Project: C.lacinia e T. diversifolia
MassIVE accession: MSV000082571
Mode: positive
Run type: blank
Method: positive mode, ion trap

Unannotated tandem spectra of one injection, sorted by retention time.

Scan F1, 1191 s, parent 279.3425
{"mz": [219.144, 149.141, 205.099, 201.160, 187.177, 197.148, 243.169, 261.182, 152.148, 223.117, 237.273, 81.107, 183.117, 199.086], "relInt": [1.000, 0.523, 0.521, 0.207, 0.100, 0.082, 0.060, 0.053, 0.052, 0.035, 0.032, 0.024, 0.023, 0.023]}

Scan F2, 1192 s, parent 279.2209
{"mz": [149.048, 219.117, 205.148, 201.150, 261.169, 204.838, 215.181, 193.992, 199.117, 191.182, 243.273, 237.210, 200.179], "relInt": [1.000, 0.838, 0.372, 0.337, 0.333, 0.173, 0.126, 0.070, 0.068, 0.049, 0.037, 0.035, 0.035]}

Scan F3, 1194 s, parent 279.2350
{"mz": [219.131, 149.131, 205.058, 201.054, 243.211, 261.180, 223.238, 167.178, 205.230, 237.844], "relInt": [1.000, 0.725, 0.114, 0.039, 0.034, 0.033, 0.030, 0.029, 0.023, 0.023]}

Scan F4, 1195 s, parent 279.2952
{"mz": [219.101, 149.140, 204.939, 205.174, 201.144, 243.201, 233.237, 217.242, 167.054], "relInt": [1.000, 0.937, 0.203, 0.176, 0.156, 0.102, 0.046, 0.031, 0.024]}

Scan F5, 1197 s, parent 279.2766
{"mz": [219.146, 149.151, 205.121, 201.102, 191.005, 220.994, 244.242, 210.960, 243.149], "relInt": [1.000, 0.897, 0.305, 0.089, 0.065, 0.057, 0.051, 0.029, 0.021]}

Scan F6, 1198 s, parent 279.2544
{"mz": [219.141, 149.135, 205.110, 243.232, 201.167, 261.266, 223.243, 217.158, 261.057, 155.148], "relInt": [1.000, 0.433, 0.202, 0.079, 0.063, 0.042, 0.035, 0.032, 0.032, 0.030]}

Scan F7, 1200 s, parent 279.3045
{"mz": [219.142, 149.160, 201.122, 205.138, 261.174, 223.057, 117.148, 165.180, 218.086], "relInt": [1.000, 0.446, 0.153, 0.106, 0.033, 0.032, 0.028, 0.026, 0.022]}

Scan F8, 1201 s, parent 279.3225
{"mz": [219.135, 149.102, 205.162, 201.053, 223.073, 243.263, 251.149, 261.211, 215.179, 217.117, 233.054, 173.147], "relInt": [1.000, 0.766, 0.266, 0.212, 0.146, 0.075, 0.055, 0.042, 0.035, 0.030, 0.025, 0.022]}

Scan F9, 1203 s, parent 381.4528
{"mz": [243.184, 261.203, 215.162, 275.194, 199.190, 197.143, 181.143, 225.114, 247.268, 201.112, 279.133, 233.221, 293.209, 187.178], "relInt": [1.000, 0.720, 0.523, 0.423, 0.302, 0.226, 0.197, 0.163, 0.119, 0.118, 0.106, 0.101, 0.098, 0.092]}

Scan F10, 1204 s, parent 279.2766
{"mz": [219.145, 149.080, 205.143, 201.092, 261.245, 243.086, 220.180, 263.241], "relInt": [1.000, 0.619, 0.292, 0.144, 0.093, 0.069, 0.059, 0.029]}

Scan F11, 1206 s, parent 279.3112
{"mz": [219.112, 149.120, 205.164, 201.116, 261.276, 215.092, 243.207, 225.148], "relInt": [1.000, 0.577, 0.240, 0.196, 0.062, 0.060, 0.057, 0.028]}

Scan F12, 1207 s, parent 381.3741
{"mz": [243.171, 215.207, 261.185, 181.167, 225.227, 233.180, 197.166, 199.180, 279.206, 247.164, 275.187, 363.287, 175.208, 293.205], "relInt": [1.000, 0.575, 0.523, 0.349, 0.315, 0.227, 0.181, 0.112, 0.105, 0.102, 0.087, 0.085, 0.079, 0.077]}

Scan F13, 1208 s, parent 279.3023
{"mz": [219.119, 149.110, 205.110, 201.149, 261.117, 243.082, 223.276, 166.117, 190.992, 186.992], "relInt": [1.000, 0.416, 0.169, 0.078, 0.046, 0.040, 0.036, 0.025, 0.023, 0.023]}

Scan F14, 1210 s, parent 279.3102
{"mz": [219.131, 149.118, 205.106, 201.116, 261.270, 223.189, 173.085, 165.117, 215.210, 161.117], "relInt": [1.000, 0.844, 0.358, 0.223, 0.109, 0.054, 0.044, 0.031, 0.025, 0.024]}

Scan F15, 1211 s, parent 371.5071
{"mz": [129.156, 147.179, 241.248, 259.254, 355.130, 329.992, 353.336], "relInt": [1.000, 0.656, 0.378, 0.346, 0.170, 0.024, 0.022]}

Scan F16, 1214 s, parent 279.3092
{"mz": [219.116, 149.117, 205.133, 201.088, 261.257, 223.149, 243.192, 263.276, 190.210], "relInt": [1.000, 0.610, 0.356, 0.266, 0.130, 0.057, 0.053, 0.048, 0.038]}

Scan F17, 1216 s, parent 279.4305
{"mz": [219.153, 149.139, 205.166, 201.174, 215.143, 232.872, 217.148, 243.117, 220.171, 223.172, 207.179, 167.117, 173.148], "relInt": [1.000, 0.792, 0.209, 0.206, 0.083, 0.048, 0.046, 0.045, 0.038, 0.035, 0.029, 0.021, 0.021]}

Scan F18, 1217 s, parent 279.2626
{"mz": [219.152, 149.159, 205.059, 201.104, 175.117, 256.212, 189.148, 261.268], "relInt": [1.000, 0.390, 0.317, 0.085, 0.039, 0.032, 0.027, 0.022]}

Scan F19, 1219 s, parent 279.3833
{"mz": [219.124, 149.068, 201.134, 205.124, 243.254, 204.852, 95.037, 167.148, 215.149, 169.116, 242.148], "relInt": [1.000, 0.569, 0.299, 0.236, 0.123, 0.066, 0.060, 0.032, 0.023, 0.023, 0.023]}

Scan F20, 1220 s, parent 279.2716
{"mz": [219.143, 149.156, 201.133, 205.190, 167.112, 222.992], "relInt": [1.000, 0.422, 0.132, 0.127, 0.026, 0.024]}

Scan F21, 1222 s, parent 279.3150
{"mz": [219.153, 149.167, 205.130, 261.125, 201.182, 195.117, 243.239, 147.179, 187.148, 223.117, 191.147], "relInt": [1.000, 0.688, 0.281, 0.110, 0.077, 0.054, 0.049, 0.046, 0.043, 0.039, 0.023]}

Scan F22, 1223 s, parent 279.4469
{"mz": [219.122, 149.140, 205.032, 201.108, 173.072, 261.171, 225.189, 223.148, 205.247, 236.242], "relInt": [1.000, 0.585, 0.269, 0.195, 0.118, 0.106, 0.064, 0.062, 0.048, 0.022]}

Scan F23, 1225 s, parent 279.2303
{"mz": [219.127, 149.093, 205.100, 201.155, 173.154, 236.273, 261.172, 177.148, 243.272, 187.221], "relInt": [1.000, 0.726, 0.397, 0.110, 0.057, 0.056, 0.054, 0.037, 0.026, 0.024]}

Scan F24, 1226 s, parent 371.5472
{"mz": [129.156, 111.139, 147.103, 259.238, 241.144, 352.805, 324.887, 355.155, 299.304, 293.930, 183.211, 201.211], "relInt": [1.000, 0.591, 0.530, 0.444, 0.323, 0.059, 0.053, 0.047, 0.036, 0.035, 0.030, 0.021]}

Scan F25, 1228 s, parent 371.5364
{"mz": [129.166, 259.263, 147.178, 241.259, 355.071, 335.114, 325.867, 220.273, 324.844], "relInt": [1.000, 0.590, 0.558, 0.242, 0.072, 0.027, 0.025, 0.025, 0.020]}

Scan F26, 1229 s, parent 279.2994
{"mz": [219.123, 149.142, 205.161, 201.102, 215.196, 167.211, 209.211, 214.933, 223.219, 200.179], "relInt": [1.000, 0.622, 0.268, 0.181, 0.096, 0.053, 0.034, 0.025, 0.025, 0.022]}

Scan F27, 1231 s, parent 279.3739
{"mz": [219.108, 149.115, 205.135, 201.115, 223.254, 237.961, 187.086, 191.154, 243.180, 199.054], "relInt": [1.000, 0.537, 0.247, 0.200, 0.068, 0.041, 0.041, 0.036, 0.035, 0.033]}

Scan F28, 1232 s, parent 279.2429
{"mz": [219.125, 149.099, 205.151, 201.130, 223.191, 221.117, 199.180, 256.023, 276.804], "relInt": [1.000, 0.420, 0.271, 0.234, 0.064, 0.043, 0.033, 0.027, 0.026]}

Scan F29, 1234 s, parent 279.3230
{"mz": [219.143, 149.117, 201.103, 205.180, 191.152, 222.995, 233.086, 261.153], "relInt": [1.000, 0.493, 0.198, 0.174, 0.041, 0.033, 0.023, 0.021]}

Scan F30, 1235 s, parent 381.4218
{"mz": [243.196, 215.221, 261.210, 181.153, 275.164, 225.148, 197.158, 293.237, 201.142, 233.186, 187.182, 163.177, 257.185, 199.185], "relInt": [1.000, 0.843, 0.758, 0.501, 0.447, 0.416, 0.281, 0.269, 0.251, 0.244, 0.214, 0.187, 0.180, 0.139]}

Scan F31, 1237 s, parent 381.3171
{"mz": [261.232, 243.188, 215.201, 181.179, 225.175, 275.208, 199.217, 197.202, 219.161, 279.155, 173.183, 187.176, 233.172, 163.082], "relInt": [1.000, 0.985, 0.486, 0.453, 0.422, 0.330, 0.234, 0.231, 0.162, 0.159, 0.158, 0.152, 0.135, 0.117]}

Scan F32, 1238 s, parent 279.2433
{"mz": [219.119, 149.137, 205.143, 201.138, 261.310, 260.180, 255.961, 243.155, 167.148], "relInt": [1.000, 0.597, 0.220, 0.160, 0.072, 0.064, 0.056, 0.035, 0.025]}

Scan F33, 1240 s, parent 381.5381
{"mz": [243.176, 215.177, 261.192, 275.209, 181.147, 197.186, 169.204, 293.198, 201.121, 225.154, 171.155, 179.185, 187.159, 279.211], "relInt": [1.000, 0.740, 0.623, 0.292, 0.275, 0.265, 0.200, 0.187, 0.140, 0.129, 0.129, 0.118, 0.117, 0.106]}

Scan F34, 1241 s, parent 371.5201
{"mz": [129.165, 147.163, 259.268, 241.078, 355.118, 241.287, 175.210, 353.805, 348.992], "relInt": [1.000, 0.383, 0.379, 0.162, 0.112, 0.075, 0.036, 0.027, 0.027]}

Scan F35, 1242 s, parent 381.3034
{"mz": [243.137, 261.199, 215.188, 225.145, 181.181, 197.169, 169.200, 275.195, 161.129, 293.239, 201.141, 163.179, 229.192, 217.184], "relInt": [1.000, 0.884, 0.877, 0.717, 0.452, 0.391, 0.365, 0.282, 0.257, 0.239, 0.215, 0.193, 0.190, 0.185]}

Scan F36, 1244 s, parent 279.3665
{"mz": [219.126, 149.116, 205.172, 204.841, 201.143, 173.180, 215.180, 243.242, 261.123, 238.117, 251.305, 235.179], "relInt": [1.000, 0.687, 0.159, 0.119, 0.103, 0.074, 0.058, 0.042, 0.038, 0.034, 0.031, 0.023]}

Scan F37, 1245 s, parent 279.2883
{"mz": [219.126, 149.116, 205.136, 201.074, 247.304, 261.151, 167.148, 173.180, 191.211, 223.148, 187.086, 251.117, 150.023, 215.148], "relInt": [1.000, 0.993, 0.389, 0.205, 0.102, 0.056, 0.055, 0.055, 0.052, 0.047, 0.040, 0.032, 0.028, 0.022]}

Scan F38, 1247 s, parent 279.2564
{"mz": [219.107, 149.124, 205.102, 201.077, 191.148, 190.117, 234.930, 223.148, 204.035, 261.929, 250.961, 261.261, 167.018, 210.992], "relInt": [1.000, 0.509, 0.254, 0.149, 0.073, 0.062, 0.060, 0.048, 0.048, 0.040, 0.039, 0.038, 0.036, 0.029]}

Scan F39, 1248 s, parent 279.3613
{"mz": [219.140, 149.122, 205.162, 201.089, 243.220, 223.242, 159.114, 215.196, 261.156, 255.938, 173.086], "relInt": [1.000, 0.751, 0.288, 0.159, 0.043, 0.034, 0.032, 0.029, 0.028, 0.026, 0.026]}

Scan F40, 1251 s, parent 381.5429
{"mz": [243.180, 261.203, 215.178, 197.185, 275.235, 181.213, 225.201, 199.202, 201.105, 293.209, 179.164, 171.132, 163.170, 279.129], "relInt": [1.000, 0.731, 0.608, 0.428, 0.346, 0.326, 0.281, 0.180, 0.167, 0.126, 0.113, 0.111, 0.105, 0.105]}

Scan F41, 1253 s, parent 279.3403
{"mz": [219.139, 149.102, 205.135, 201.116, 223.117, 177.211, 155.179, 187.180, 277.055, 242.867, 237.992, 173.172, 167.203, 203.086], "relInt": [1.000, 0.505, 0.347, 0.154, 0.065, 0.051, 0.044, 0.043, 0.033, 0.032, 0.031, 0.030, 0.024, 0.024]}

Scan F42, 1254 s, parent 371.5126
{"mz": [129.163, 147.151, 259.247, 241.216, 355.183, 148.094, 273.211], "relInt": [1.000, 0.505, 0.406, 0.269, 0.105, 0.043, 0.023]}

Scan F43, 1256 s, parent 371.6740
{"mz": [147.171, 259.280, 241.249, 240.909, 355.169, 356.180, 148.024, 347.899, 247.117, 343.867], "relInt": [1.000, 0.725, 0.254, 0.061, 0.058, 0.040, 0.039, 0.032, 0.029, 0.020]}

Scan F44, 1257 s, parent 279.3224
{"mz": [219.127, 149.163, 205.175, 201.166, 221.086, 191.211, 151.148, 233.204, 261.211, 223.179, 220.086], "relInt": [1.000, 0.679, 0.184, 0.174, 0.045, 0.033, 0.031, 0.031, 0.023, 0.023, 0.022]}

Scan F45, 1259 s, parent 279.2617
{"mz": [219.149, 149.151, 205.163, 201.161, 237.917, 261.146, 174.836, 223.179], "relInt": [1.000, 0.349, 0.119, 0.118, 0.082, 0.059, 0.051, 0.024]}

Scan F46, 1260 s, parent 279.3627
{"mz": [219.142, 149.150, 205.163, 201.159, 261.204, 204.245, 215.211, 217.071, 207.179], "relInt": [1.000, 0.599, 0.424, 0.112, 0.062, 0.043, 0.023, 0.023, 0.022]}

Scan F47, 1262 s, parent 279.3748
{"mz": [219.142, 149.140, 201.096, 205.047, 220.023, 236.961, 223.055, 215.211, 221.166, 225.180, 187.148], "relInt": [1.000, 0.726, 0.241, 0.117, 0.079, 0.039, 0.035, 0.031, 0.029, 0.023, 0.020]}

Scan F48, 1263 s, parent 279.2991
{"mz": [219.115, 149.126, 205.159, 201.003, 215.237, 223.009, 251.012, 222.246, 123.148], "relInt": [1.000, 0.775, 0.386, 0.146, 0.059, 0.046, 0.046, 0.033, 0.026]}

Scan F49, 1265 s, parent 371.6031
{"mz": [129.137, 147.146, 259.228, 241.235, 353.334, 355.270, 343.961, 240.809, 335.899], "relInt": [1.000, 0.696, 0.558, 0.213, 0.063, 0.048, 0.036, 0.035, 0.032]}

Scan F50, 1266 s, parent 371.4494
{"mz": [129.165, 147.135, 259.291, 241.169, 147.930, 355.036], "relInt": [1.000, 0.414, 0.367, 0.177, 0.029, 0.025]}

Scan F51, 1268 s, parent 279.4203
{"mz": [219.125, 149.126, 205.163, 201.078, 204.787, 165.117, 173.116, 215.242], "relInt": [1.000, 0.542, 0.311, 0.145, 0.085, 0.040, 0.022, 0.020]}

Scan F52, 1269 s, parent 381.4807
{"mz": [243.184, 215.167, 261.178, 181.156, 225.178, 275.174, 293.217, 197.196, 201.203, 163.111, 257.176, 165.125, 173.202, 169.155], "relInt": [1.000, 0.729, 0.517, 0.338, 0.337, 0.278, 0.270, 0.249, 0.146, 0.142, 0.104, 0.099, 0.096, 0.090]}

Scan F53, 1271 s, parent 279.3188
{"mz": [219.166, 205.180, 149.120, 173.079, 207.054, 175.148, 201.096, 243.179, 222.273, 121.148, 261.054], "relInt": [1.000, 0.551, 0.541, 0.104, 0.091, 0.084, 0.077, 0.060, 0.056, 0.039, 0.038]}

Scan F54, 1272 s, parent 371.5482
{"mz": [147.160, 259.253, 241.247, 355.121, 240.968, 159.085, 154.180], "relInt": [1.000, 0.491, 0.312, 0.097, 0.047, 0.042, 0.025]}

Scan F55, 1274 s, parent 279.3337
{"mz": [219.117, 149.126, 205.139, 223.185, 201.131, 261.152, 250.992, 237.921], "relInt": [1.000, 0.395, 0.259, 0.093, 0.064, 0.045, 0.030, 0.025]}

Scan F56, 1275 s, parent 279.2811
{"mz": [219.123, 149.122, 205.047, 201.153, 204.761, 232.992, 191.132, 262.177, 153.179], "relInt": [1.000, 0.659, 0.256, 0.149, 0.054, 0.047, 0.042, 0.041, 0.031]}

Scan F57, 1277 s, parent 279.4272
{"mz": [219.162, 149.135, 205.128, 201.034, 215.192, 191.148, 199.242, 209.211], "relInt": [1.000, 0.551, 0.212, 0.132, 0.092, 0.028, 0.022, 0.022]}

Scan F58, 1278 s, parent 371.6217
{"mz": [129.165, 147.178, 241.259, 259.307, 355.199, 353.398, 246.954, 133.056, 354.211, 246.273, 356.180, 235.117], "relInt": [1.000, 0.738, 0.312, 0.289, 0.105, 0.063, 0.061, 0.059, 0.056, 0.028, 0.025, 0.020]}

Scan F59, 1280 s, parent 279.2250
{"mz": [219.132, 149.108, 201.077, 205.090, 243.131, 167.180, 189.242, 261.215, 236.961, 145.148, 238.086, 183.179, 225.117, 233.117], "relInt": [1.000, 0.670, 0.275, 0.245, 0.086, 0.072, 0.066, 0.056, 0.047, 0.044, 0.030, 0.030, 0.024, 0.023]}

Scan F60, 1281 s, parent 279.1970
{"mz": [149.114, 219.105, 205.118, 201.150, 223.151, 233.204, 251.148, 167.117, 261.195, 232.898], "relInt": [1.000, 0.954, 0.547, 0.126, 0.102, 0.098, 0.045, 0.042, 0.038, 0.035]}

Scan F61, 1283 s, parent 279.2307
{"mz": [219.149, 149.107, 205.137, 201.129, 261.242], "relInt": [1.000, 0.738, 0.133, 0.105, 0.035]}

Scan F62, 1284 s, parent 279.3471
{"mz": [219.108, 149.126, 205.120, 201.092, 163.023, 255.805, 237.210, 261.202, 119.148, 191.023, 210.929], "relInt": [1.000, 0.484, 0.216, 0.075, 0.035, 0.033, 0.026, 0.024, 0.024, 0.022, 0.020]}

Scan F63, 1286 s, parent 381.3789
{"mz": [215.187, 243.174, 261.207, 275.188, 225.183, 181.154, 197.168, 199.218, 187.225, 173.162, 179.200, 293.215, 163.155, 169.135], "relInt": [1.000, 0.893, 0.727, 0.494, 0.413, 0.356, 0.317, 0.248, 0.221, 0.189, 0.180, 0.177, 0.154, 0.152]}

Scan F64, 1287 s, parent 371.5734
{"mz": [147.146, 259.205, 355.134, 241.183, 243.961, 282.117], "relInt": [1.000, 0.490, 0.160, 0.158, 0.043, 0.038]}

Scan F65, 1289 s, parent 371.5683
{"mz": [129.149, 147.181, 259.249, 241.208, 355.157, 354.248, 246.242, 258.929], "relInt": [1.000, 0.489, 0.392, 0.178, 0.098, 0.064, 0.039, 0.021]}

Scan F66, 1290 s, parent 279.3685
{"mz": [219.126, 149.125, 205.075, 201.130, 173.179, 243.118, 167.180, 261.220, 215.184], "relInt": [1.000, 0.468, 0.177, 0.124, 0.052, 0.044, 0.026, 0.022, 0.021]}

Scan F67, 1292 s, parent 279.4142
{"mz": [219.148, 149.119, 205.172, 201.111, 191.117, 167.107, 137.148, 251.010, 194.127, 261.209, 243.264, 198.992, 159.148], "relInt": [1.000, 0.610, 0.373, 0.089, 0.072, 0.061, 0.042, 0.041, 0.038, 0.031, 0.029, 0.028, 0.026]}

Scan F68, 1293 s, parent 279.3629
{"mz": [219.142, 149.113, 205.170, 261.175, 201.227, 243.221, 223.138, 262.211], "relInt": [1.000, 0.783, 0.161, 0.134, 0.101, 0.077, 0.037, 0.027]}

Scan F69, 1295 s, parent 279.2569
{"mz": [219.118, 149.147, 205.123, 201.109, 223.177, 191.211, 237.086, 261.153, 251.180], "relInt": [1.000, 0.802, 0.371, 0.273, 0.063, 0.056, 0.039, 0.030, 0.026]}

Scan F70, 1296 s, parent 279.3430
{"mz": [219.149, 149.124, 205.166, 201.113, 215.128, 233.091, 191.098, 243.232, 237.243, 247.087, 189.210, 203.180], "relInt": [1.000, 0.760, 0.314, 0.155, 0.049, 0.044, 0.042, 0.033, 0.029, 0.028, 0.025, 0.021]}

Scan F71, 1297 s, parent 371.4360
{"mz": [129.157, 147.146, 259.293, 241.223, 279.243, 355.226, 204.242, 344.898, 273.179, 314.273], "relInt": [1.000, 0.340, 0.320, 0.178, 0.042, 0.042, 0.033, 0.024, 0.021, 0.020]}

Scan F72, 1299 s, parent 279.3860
{"mz": [219.142, 149.110, 205.132, 220.229, 237.262, 237.983, 261.148, 215.221, 201.030, 223.160, 251.024], "relInt": [1.000, 0.583, 0.217, 0.043, 0.040, 0.029, 0.026, 0.025, 0.021, 0.021, 0.021]}

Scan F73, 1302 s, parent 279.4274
{"mz": [219.110, 149.087, 205.106, 201.147, 261.176, 243.236, 242.932, 215.086, 173.086, 220.898], "relInt": [1.000, 0.438, 0.212, 0.137, 0.088, 0.059, 0.030, 0.027, 0.027, 0.023]}

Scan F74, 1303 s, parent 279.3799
{"mz": [219.099, 149.114, 201.140, 261.275, 205.062, 255.836, 173.023, 243.223, 149.808], "relInt": [1.000, 0.680, 0.172, 0.152, 0.057, 0.051, 0.027, 0.026, 0.025]}

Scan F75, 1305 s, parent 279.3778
{"mz": [219.137, 149.114, 205.138, 242.242, 243.058, 223.128, 221.055, 167.091, 201.117, 81.056, 139.148, 237.180, 263.242, 151.148], "relInt": [1.000, 0.420, 0.334, 0.081, 0.059, 0.057, 0.053, 0.053, 0.045, 0.042, 0.035, 0.033, 0.033, 0.031]}

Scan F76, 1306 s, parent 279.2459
{"mz": [219.130, 149.108, 205.105, 201.135, 261.145, 215.261, 236.242, 223.242, 173.117, 243.211, 191.081], "relInt": [1.000, 0.348, 0.321, 0.099, 0.055, 0.048, 0.034, 0.030, 0.025, 0.022, 0.021]}

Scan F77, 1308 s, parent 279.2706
{"mz": [219.104, 149.096, 205.096, 201.143, 261.124, 246.242, 243.210, 215.273, 233.117, 187.117, 190.930, 165.085], "relInt": [1.000, 0.610, 0.412, 0.194, 0.064, 0.042, 0.041, 0.040, 0.037, 0.029, 0.027, 0.020]}

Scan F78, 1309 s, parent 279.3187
{"mz": [219.151, 149.111, 205.078, 201.238, 263.142, 233.054, 243.168, 220.086], "relInt": [1.000, 0.642, 0.242, 0.121, 0.088, 0.050, 0.037, 0.032]}

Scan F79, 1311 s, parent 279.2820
{"mz": [219.132, 149.131, 205.166, 201.120, 243.130, 191.179, 179.179, 222.148], "relInt": [1.000, 0.775, 0.308, 0.184, 0.114, 0.081, 0.023, 0.022]}

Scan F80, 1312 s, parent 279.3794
{"mz": [219.137, 149.129, 205.104, 201.132, 167.094, 117.142, 243.235, 261.180, 187.117, 183.117], "relInt": [1.000, 0.546, 0.361, 0.249, 0.051, 0.043, 0.042, 0.034, 0.025, 0.021]}

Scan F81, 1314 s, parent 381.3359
{"mz": [243.185, 261.169, 215.183, 225.156, 197.218, 199.249, 275.244, 279.187, 173.157, 163.111, 181.176, 201.073, 229.140, 179.137], "relInt": [1.000, 0.672, 0.663, 0.496, 0.393, 0.230, 0.223, 0.190, 0.163, 0.155, 0.148, 0.140, 0.133, 0.112]}

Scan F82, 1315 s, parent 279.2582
{"mz": [219.111, 149.119, 205.135, 201.091, 243.191, 207.054, 261.055, 220.054, 191.085], "relInt": [1.000, 0.672, 0.310, 0.261, 0.106, 0.084, 0.042, 0.039, 0.025]}

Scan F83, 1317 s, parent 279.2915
{"mz": [219.152, 149.106, 205.231, 204.900, 201.098, 261.261, 215.133, 223.117, 242.244, 243.273, 167.054, 233.179, 256.929], "relInt": [1.000, 0.460, 0.182, 0.131, 0.131, 0.127, 0.074, 0.066, 0.057, 0.046, 0.028, 0.027, 0.023]}

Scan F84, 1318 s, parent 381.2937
{"mz": [243.161, 261.215, 215.184, 225.164, 181.168, 197.170, 275.230, 163.178, 199.253, 363.282, 187.175, 205.136, 173.149, 279.192], "relInt": [1.000, 0.738, 0.619, 0.416, 0.389, 0.356, 0.338, 0.250, 0.216, 0.162, 0.154, 0.147, 0.117, 0.116]}

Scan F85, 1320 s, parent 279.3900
{"mz": [219.131, 149.126, 201.076, 205.165, 191.117, 167.166, 250.242, 261.211, 205.250], "relInt": [1.000, 0.554, 0.190, 0.137, 0.055, 0.051, 0.030, 0.022, 0.022]}

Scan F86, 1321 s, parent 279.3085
{"mz": [219.124, 149.126, 205.066, 201.114, 261.155, 223.134, 165.112, 250.086, 214.148, 204.760, 217.242, 205.212, 233.180, 207.179], "relInt": [1.000, 0.662, 0.183, 0.135, 0.107, 0.070, 0.059, 0.055, 0.049, 0.043, 0.043, 0.043, 0.042, 0.035]}

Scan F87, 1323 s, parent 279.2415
{"mz": [219.128, 149.137, 205.118, 201.183, 223.171, 261.203, 179.210, 233.024], "relInt": [1.000, 0.627, 0.239, 0.142, 0.083, 0.074, 0.029, 0.022]}

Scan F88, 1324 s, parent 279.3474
{"mz": [219.133, 149.103, 205.147, 261.190, 191.144, 215.242, 237.992, 223.211, 235.211], "relInt": [1.000, 0.456, 0.182, 0.099, 0.084, 0.031, 0.024, 0.023, 0.020]}

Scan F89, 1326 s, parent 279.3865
{"mz": [219.140, 205.171, 149.118, 203.023, 204.760, 201.131, 243.200, 237.242, 214.829], "relInt": [1.000, 0.402, 0.386, 0.059, 0.055, 0.053, 0.042, 0.028, 0.023]}

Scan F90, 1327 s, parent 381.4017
{"mz": [243.186, 261.180, 215.177, 197.158, 275.194, 225.188, 169.185, 181.160, 193.174, 199.224, 187.186, 293.197, 257.216, 233.225], "relInt": [1.000, 0.898, 0.727, 0.588, 0.397, 0.306, 0.243, 0.216, 0.185, 0.174, 0.170, 0.165, 0.165, 0.158]}

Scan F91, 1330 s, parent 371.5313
{"mz": [129.165, 147.160, 259.258, 241.269, 355.079, 240.973, 271.117, 264.304, 223.148, 339.243], "relInt": [1.000, 0.828, 0.264, 0.128, 0.064, 0.060, 0.025, 0.024, 0.024, 0.023]}
